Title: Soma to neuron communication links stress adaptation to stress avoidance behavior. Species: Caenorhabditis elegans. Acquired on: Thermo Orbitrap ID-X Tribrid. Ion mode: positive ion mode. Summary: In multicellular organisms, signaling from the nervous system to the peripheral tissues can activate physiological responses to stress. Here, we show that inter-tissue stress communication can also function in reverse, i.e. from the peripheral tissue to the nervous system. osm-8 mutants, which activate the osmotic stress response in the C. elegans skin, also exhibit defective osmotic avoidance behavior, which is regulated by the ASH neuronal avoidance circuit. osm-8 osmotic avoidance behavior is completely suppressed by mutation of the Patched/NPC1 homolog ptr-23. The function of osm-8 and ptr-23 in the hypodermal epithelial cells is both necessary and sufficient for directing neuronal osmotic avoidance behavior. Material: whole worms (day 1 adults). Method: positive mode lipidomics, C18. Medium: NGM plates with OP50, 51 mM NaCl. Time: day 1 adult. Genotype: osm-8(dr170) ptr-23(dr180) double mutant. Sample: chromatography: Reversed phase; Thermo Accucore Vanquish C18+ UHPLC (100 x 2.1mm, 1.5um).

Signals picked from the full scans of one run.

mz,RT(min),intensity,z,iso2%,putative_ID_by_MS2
272.1856,0.67,5.4e7,-,-,C14H26NO4+
474.2847,0.70,3.6e7,1,5,
360.2380,0.70,6.5e6,-,-,C18H34NO6+
441.3322,0.70,4.5e6,1,-,C24H45N2O5+
346.2223,0.70,4.2e6,1,-,C17H32NO6+
516.3318,0.70,3.7e6,1,-,
286.2012,0.72,2.0e6,1,-,C15H28NO4+
453.1671,0.75,3.1e7,1,7,
258.1811,0.75,3.5e6,-,-,
266.1474,0.75,3.0e6,-,-,
274.1760,0.77,1.5e7,1,-,C12H24N3O4+
296.1579,0.77,5.6e6,-,-,
867.3712,0.77,4.1e6,1,21,
338.1937,0.77,3.7e6,1,-,
354.1675,0.77,2.0e6,-,-,
316.2118,0.80,2.3e8,1,1,
485.3583,0.80,2.5e7,1,4,C26H49N2O6+
555.3638,0.80,4.6e6,1,6,
362.7589,0.80,2.3e6,2,-,
547.2801,0.82,3.4e6,1,-,
399.1548,0.85,3.6e6,1,-,
251.1852,0.85,2.0e6,-,-,
358.2587,0.87,6.1e6,1,-,C19H36NO5+
474.2685,0.87,2.6e6,1,-,
460.2541,0.87,2.3e6,-,-,
342.2637,0.90,9.4e6,1,-,C19H36NO4+
353.2222,0.90,4.4e6,1,-,C22H29N2O2+
599.3898,0.92,2.8e7,1,8,
384.7719,0.92,1.1e7,2,-,
768.5364,0.92,5.3e6,1,13,
300.1986,0.92,3.9e6,2,-,
330.2274,0.92,3.0e6,1,-,C17H32NO5+
587.3115,0.95,6.2e6,1,8,
619.2834,0.95,2.5e6,1,-,
419.7745,1.03,2.5e6,2,-,
463.3642,1.05,2.7e6,1,-,
430.2432,1.08,2.7e7,1,-,
393.2859,1.08,6.8e6,1,3,
376.2593,1.08,2.6e6,1,-,
421.3170,1.08,2.2e6,1,-,
460.2691,1.13,6.2e7,-,-,C26H38NO6+
462.2759,1.13,2.9e6,1,-,
502.3162,1.15,1.7e7,-,-,
437.1931,1.15,1.3e7,1,3,
488.3005,1.15,3.6e6,1,-,
448.2536,1.15,2.2e6,1,-,
415.2114,1.18,3.5e8,1,4,
432.2378,1.18,2.0e8,1,4,
846.4416,1.18,6.5e7,1,17,
851.3971,1.18,1.4e7,1,16,
458.2536,1.18,1.2e7,1,-,C26H36NO6+
281.1382,1.18,9.9e6,1,-,C15H21O5+
473.2644,1.18,8.2e6,-,-,
295.1174,1.18,5.6e6,1,-,C15H19O6+
397.2008,1.18,4.3e6,1,5,C24H29O5+
260.1214,1.18,2.2e6,1,-,C14H18N3S+
298.2012,1.18,2.1e6,-,-,
356.2794,1.18,1.9e6,1,-,CAR 13:1; C20H37NO4 [M+H]+
461.2726,1.21,1.9e7,-,-,
516.3317,1.21,5.0e6,1,7,C30H46NO6+
270.3154,1.21,2.8e6,1,-,
413.2171,1.21,2.5e6,1,-,
415.1930,1.21,2.5e6,1,-,
415.1969,1.21,2.3e6,1,-,
503.3202,1.23,5.5e6,1,-,
314.3052,1.23,2.2e6,-,-,C19H40NO2+
387.1929,1.31,4.1e6,1,-,
304.2998,1.41,2.0e6,1,-,C21H38N [M]+
526.3611,1.48,3.6e6,2,-,
503.3245,1.48,1.9e6,1,30,
556.2750,1.51,2.9e6,1,7,C27H42NO11+
442.2895,1.51,2.3e6,2,-,
512.2853,1.66,2.6e6,1,-,
484.2540,1.69,1.7e7,1,5,
441.7878,1.81,4.7e6,-,-,
882.5683,1.81,4.6e6,1,17,
542.3240,1.84,1.7e7,1,5,LPC 20:5; C28H48NO7P [M+H]+
500.2772,1.84,3.8e6,1,-,LPE 20:5; C25H42NO7P [M+H]+
713.4218,1.94,7.9e6,1,10,
518.3241,1.99,3.7e6,1,6,LPC 18:3; C26H48NO7P [M+H]+
270.2428,2.14,1.9e6,1,-,
279.1591,2.19,1.7e7,1,-,
301.1410,2.19,1.1e7,1,2,C16H22NaO4+
288.2897,2.19,2.8e6,1,-,
544.3397,2.22,5.0e6,1,6,LPC 20:4; C28H50NO7P [M+H]+
494.3241,2.22,3.0e6,1,4,
482.3240,2.40,5.8e6,1,5,
478.2927,2.45,5.7e6,1,4,
520.3396,2.50,1.2e7,1,5,LPC 18:2; C26H50NO7P [M+H]+
412.3421,2.65,2.9e6,1,-,CAR 17:1; C24H45NO4 [M+H]+
667.9505,2.70,2.0e6,2,-,
284.2584,2.73,7.9e6,1,2,NAE 15:1; C17H33NO2 [M+H]+
583.3771,2.75,3.3e6,2,-,
466.2927,2.80,5.3e6,1,-,LPE 17:1; C22H44NO7P [M+H]+
508.3397,2.85,2.5e7,1,5,
546.3554,2.85,5.1e6,1,6,LPC 20:3; C28H52NO7P [M+H]+
402.3577,2.95,2.0e6,1,-,C23H48NO4+
606.3764,2.98,1.9e6,1,-,
466.2926,3.00,3.5e6,1,-,LPE 17:1; C22H44NO7P [M+H]+
574.3194,3.00,2.6e6,1,6,
426.3577,3.06,3.2e6,1,-,C25H48NO4+
583.3770,3.13,4.9e6,2,-,
496.3397,3.13,3.6e6,1,4,LPC 16:0; C24H50NO7P [M+H]+
1165.7466,3.13,2.4e6,1,25,
298.2740,3.18,1.9e6,1,-,
480.3083,3.23,2.6e7,1,4,LPE 18:1; C23H46NO7P [M+H]+
498.8038,3.26,4.5e6,2,-,
996.6002,3.26,3.7e6,1,20,
529.3992,3.28,9.0e7,1,5,
522.3553,3.28,3.7e7,1,5,
528.3930,3.28,5.8e6,-,-,
551.3812,3.28,4.6e6,1,4,
454.2928,3.28,3.1e6,1,-,LPE 16:0; C21H44NO7P [M+H]+
544.3373,3.28,2.0e6,1,-,LPC 18:1; C26H52NO7P [M+Na]+
620.3921,3.41,5.8e6,1,6,C31H59NO9P+
480.3083,3.44,9.7e6,1,4,LPE 18:1; C23H46NO7P [M+H]+
487.3523,3.44,4.6e6,1,-,
508.3032,3.46,4.3e6,1,-,C24H47NO8P+
417.3211,3.46,2.0e6,1,-,C23H45O6+
850.5426,3.49,4.1e6,1,-,
399.3104,3.49,3.4e6,1,-,
617.3561,3.49,2.0e6,1,31,
357.2999,3.49,1.9e6,1,-,MG 18:1; C21H40O4 [M+H]+
510.3553,3.51,6.6e6,1,5,
531.2741,3.54,3.2e6,1,7,
548.3006,3.54,2.4e6,1,9,
672.4235,3.54,2.4e6,1,-,C35H63NO9P+
576.3319,3.54,2.1e6,1,15,
662.4032,3.59,2.5e6,1,-,
648.4238,3.59,2.2e6,1,-,
646.4079,3.59,2.0e6,1,-,
468.3084,3.64,5.0e6,1,-,LPE 17:0; C22H46NO7P [M+H]+
809.5396,3.64,2.3e6,2,-,
440.3734,3.66,5.0e6,1,-,CAR 19:1; C26H49NO4 [M+H]+
662.4392,3.72,3.1e6,1,8,
654.3318,3.74,5.8e7,1,8,
637.3051,3.74,1.1e7,1,8,
682.3632,3.74,7.4e6,1,9,
680.3475,3.74,5.5e6,1,-,
724.4100,3.74,5.1e6,1,10,
686.4390,3.74,4.8e6,1,-,
476.3581,3.74,3.9e6,1,-,C25H50NO7+
441.3210,3.74,3.5e6,1,-,
1290.6301,3.74,3.2e6,1,31,
738.4258,3.74,2.8e6,1,-,
659.2872,3.74,1.9e6,1,-,
504.3895,3.74,1.9e6,1,-,
494.3241,3.77,4.9e6,1,-,
536.3709,3.79,2.3e7,1,5,LPC 19:1; C27H54NO7P [M+H]+
724.9662,3.79,6.1e6,2,-,
430.3889,3.79,4.7e6,1,-,
1448.9251,3.79,2.3e6,1,39,
303.2318,3.79,2.0e6,1,-,C20H31O2+
640.3929,3.82,6.0e6,2,-,
1279.7786,3.82,2.4e6,1,33,
634.4078,3.84,4.3e6,1,7,
494.3241,3.92,4.7e6,1,-,
524.3710,3.99,4.0e6,1,-,LPC 18:0; C26H54NO7P [M+H]+
326.3417,4.04,8.6e6,1,-,C21H44NO+
870.5488,4.07,1.9e6,1,-,
518.3687,4.09,1.3e7,1,5,C27H52NO8+
546.4001,4.09,3.6e6,1,-,
523.3240,4.09,2.3e6,1,-,
852.5382,4.09,1.9e6,1,-,
482.3241,4.12,7.0e6,1,-,
867.5584,4.12,2.2e6,-,-,
700.4548,4.14,2.1e6,1,-,
858.5274,4.20,3.6e6,1,-,
866.5551,4.25,4.0e6,2,-,
781.9820,4.27,4.0e6,2,-,
466.3291,4.50,6.3e6,1,3,C23H48NO6P [M+H]+
836.5433,4.50,3.0e6,1,-,
468.3447,4.57,5.1e6,1,-,
1008.1446,4.60,1.9e6,2,-,
923.5709,4.83,2.9e6,2,-,
413.2661,4.85,3.0e6,1,3,
814.5592,5.13,2.6e6,1,-,
824.5437,5.16,2.0e6,1,-,C45H79NO10P+
391.2842,5.46,1.6e7,1,3,
436.3420,5.46,4.9e6,1,4,C26H46NO4+
279.1591,5.46,1.9e6,1,-,C16H23O4+
357.2999,5.49,2.0e6,1,-,C21H41O4+
838.5590,5.51,4.2e6,1,-,
820.5486,5.51,2.5e6,1,-,
802.5592,5.59,3.5e6,1,-,
371.3155,5.61,5.1e6,1,-,Di(2-ethylhexyl) adipate; C22H42O4 [M+H]+
774.5068,5.74,2.1e6,1,14,C44H72NO8P [M+H]+
816.5748,5.97,3.7e6,1,-,
812.5223,5.99,4.2e6,1,16,
800.5221,6.09,2.5e7,1,14,C46H74NO8P [M+H]+
822.5042,6.09,1.9e6,1,12,C46H74NNaO8P+
750.5065,6.20,1.9e6,1,11,C42H72NO8P [M+H]+
788.5223,6.35,2.0e6,1,13,
776.5222,6.47,9.3e6,1,13,C44H74NO8P [M+H]+
884.5908,6.55,3.7e6,-,-,
848.5192,6.58,6.4e6,1,19,
838.5582,6.58,1.9e6,1,-,C46H81NO10P+
826.5378,6.60,2.4e8,1,15,C48H77NO8P+
885.5939,6.63,1.9e6,1,-,
1365.9564,6.65,3.0e6,1,46,
